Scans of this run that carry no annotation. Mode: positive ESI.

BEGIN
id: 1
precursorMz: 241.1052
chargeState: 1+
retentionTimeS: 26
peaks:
m/z 67.025 (I 5) | m/z 70.065 (I 6) | m/z 139.050 (I 11)
m/z 139.075 (I 5) | m/z 152.082 (I 8) | m/z 163.075 (I 5)
m/z 181.026 (I 8) | m/z 198.046 (I 6) | m/z 201.047 (I 5)
m/z 209.092 (I 6) | m/z 237.731 (I 4) | m/z 241.103 (I 100)
END

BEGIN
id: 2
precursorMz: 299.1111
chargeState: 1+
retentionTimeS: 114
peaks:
m/z 51.029 (I 7) | m/z 55.018 (I 9) | m/z 77.904 (I 16)
m/z 77.908 (I 10) | m/z 81.034 (I 11) | m/z 86.038 (I 7)
m/z 95.049 (I 12) | m/z 99.044 (I 12) | m/z 123.042 (I 8)
m/z 170.058 (I 8) | m/z 197.080 (I 14) | m/z 209.965 (I 8)
m/z 243.886 (I 8) | m/z 281.138 (I 22) | m/z 299.110 (I 100)
END

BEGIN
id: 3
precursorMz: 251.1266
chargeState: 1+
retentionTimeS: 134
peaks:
m/z 85.028 (I 5) | m/z 86.968 (I 5) | m/z 93.070 (I 9)
m/z 95.049 (I 6) | m/z 99.044 (I 9) | m/z 105.070 (I 6)
m/z 107.086 (I 7) | m/z 109.065 (I 4) | m/z 111.081 (I 5)
m/z 123.081 (I 9) | m/z 125.060 (I 4) | m/z 133.101 (I 5)
m/z 169.123 (I 4) | m/z 191.107 (I 5) | m/z 219.102 (I 5)
m/z 233.117 (I 11) | m/z 251.126 (I 100)
END

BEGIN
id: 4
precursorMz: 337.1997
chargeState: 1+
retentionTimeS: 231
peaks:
m/z 77.915 (I 9) | m/z 87.073 (I 5) | m/z 93.070 (I 6)
m/z 95.086 (I 9) | m/z 99.044 (I 13) | m/z 105.070 (I 6)
m/z 107.086 (I 12) | m/z 109.065 (I 6) | m/z 111.080 (I 7)
m/z 119.085 (I 6) | m/z 123.081 (I 11) | m/z 125.097 (I 9)
m/z 133.101 (I 8) | m/z 135.080 (I 6) | m/z 141.091 (I 6)
m/z 145.101 (I 6) | m/z 158.156 (I 5) | m/z 163.113 (I 6)
m/z 165.091 (I 6) | m/z 175.112 (I 5) | m/z 311.689 (I 8)
m/z 337.199 (I 100)
END

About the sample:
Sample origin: Homo sapiens
Mass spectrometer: Q Exactive
This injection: material: skin swab
Title: Pharm vs Control Skin study
Tags: Skin, Metabolomics, Drugs
